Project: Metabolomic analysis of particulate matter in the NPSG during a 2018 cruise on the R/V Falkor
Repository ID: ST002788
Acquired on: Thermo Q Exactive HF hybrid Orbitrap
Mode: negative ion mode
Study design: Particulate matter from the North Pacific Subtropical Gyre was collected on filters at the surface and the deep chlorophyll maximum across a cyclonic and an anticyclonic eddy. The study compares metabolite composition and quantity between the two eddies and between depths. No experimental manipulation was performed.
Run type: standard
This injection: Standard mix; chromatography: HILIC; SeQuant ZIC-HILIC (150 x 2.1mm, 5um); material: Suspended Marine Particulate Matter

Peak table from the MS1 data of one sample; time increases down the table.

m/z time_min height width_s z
100.039 4.49 1.6e5 30 -
110.043 4.49 1.1e5 7 -
60.869 4.51 4.7e5 6 -
205.072 4.51 1.1e5 16 -
60.967 4.53 3.8e5 7 -
60.947 4.53 2.2e5 12 -
227.092 4.53 1.5e5 12 -
111.044 4.53 1.1e5 10 -
92.024 4.54 7.4e5 10 -
82.040 4.54 7.0e5 12 -
68.013 4.54 6.9e5 6 -
65.997 4.54 5.7e5 15 -
134.035 4.54 5.7e5 8 -
148.051 4.54 5.2e5 15 -
66.009 4.54 4.9e5 13 -
111.055 4.54 4.8e5 7 -
163.062 4.54 4.6e5 8 -
131.035 4.54 4.4e5 21 -
107.024 4.54 4.4e5 19 -
157.051 4.54 4.2e5 10 -
186.078 4.54 4.2e5 13 -
136.051 4.54 4.1e5 12 -
124.051 4.54 3.5e5 13 -
95.024 4.54 3.3e5 15 -
162.067 4.54 3.2e5 15 -
108.019 4.54 2.7e5 15 -
97.040 4.54 2.3e5 20 -
146.071 4.54 2.1e5 17 -
149.046 4.54 2.1e5 12 -
172.062 4.54 1.8e5 20 -
60.974 4.54 1.7e5 14 -
135.067 4.54 1.7e5 14 -
190.073 4.54 1.6e5 16 -
191.093 4.54 1.4e5 18 -
170.030 4.54 1.2e5 6 -
84.019 4.54 1.2e5 8 -
98.035 4.54 1.2e5 13 -
162.078 4.54 1.1e5 13 -
133.051 4.56 3.8e5 14 -
110.035 4.56 2.9e5 19 -
99.019 4.56 2.7e5 14 -
96.008 4.56 1.4e5 19 -
184.062 4.56 1.1e5 12 -
161.046 4.56 1.1e5 13 -
239.140 4.57 1.1e5 17 -
190.974 4.57 1.1e5 50 -
82.029 4.59 7.1e5 12 -
81.045 4.59 5.2e5 10 -
86.024 4.59 4.9e5 9 -
114.019 4.59 3.1e5 18 -
125.035 4.59 2.5e5 21 -
199.097 4.59 1.2e5 28 -
107.037 4.59 1.2e5 12 -
60.869 4.60 5.3e5 10 -
105.045 4.62 6.0e5 12 -
130.040 4.62 5.2e5 9 -
120.056 4.62 5.2e5 13 -
171.067 4.62 4.4e5 12 -
144.056 4.62 2.5e5 16 -
90.009 4.62 2.1e5 12 -
198.078 4.62 2.0e5 18 -
93.008 4.62 1.9e5 17 -
225.089 4.62 1.6e5 8 -
146.035 4.62 1.5e5 16 -
245.140 4.62 1.3e5 13 -
102.055 4.62 1.2e5 9 -
116.024 4.62 1.2e5 17 -
127.050 4.62 1.0e5 13 -
121.051 4.63 4.8e5 19 -
60.980 4.63 1.7e5 8 -
99.008 4.63 1.0e5 7 -
182.996 4.65 2.1e5 20 -
60.974 4.65 1.5e5 12 -
103.039 4.65 1.5e5 15 -
118.040 4.66 4.9e5 12 -
202.073 4.66 1.6e5 17 -
227.201 4.66 1.3e5 9 -
183.067 4.66 1.2e5 8 -
303.145 4.68 1.8e5 63 -
247.119 4.68 1.3e5 49 -
157.015 4.68 1.1e5 29 -
257.140 4.68 1.0e5 18 -
61.017 4.69 6.4e5 5 -
61.027 4.69 2.4e5 15 -
349.187 4.69 1.2e5 5 -
239.106 4.69 1.1e5 11 -
146.024 4.71 1.4e5 29 -
315.145 4.71 1.3e5 10 -
305.125 4.71 1.2e5 23 -
152.038 4.71 1.2e5 10 -
285.135 4.72 1.1e5 11 -
215.092 4.74 4.1e5 260 -
165.019 4.74 1.6e5 174 -
331.140 4.75 1.2e5 13 -
73.028 4.77 5.3e5 48 -
180.093 4.77 1.7e5 18 -
111.019 4.78 7.2e5 24 -
169.086 4.80 1.5e5 18 -
60.974 4.80 1.4e5 11 -
217.072 4.80 1.0e5 5 -
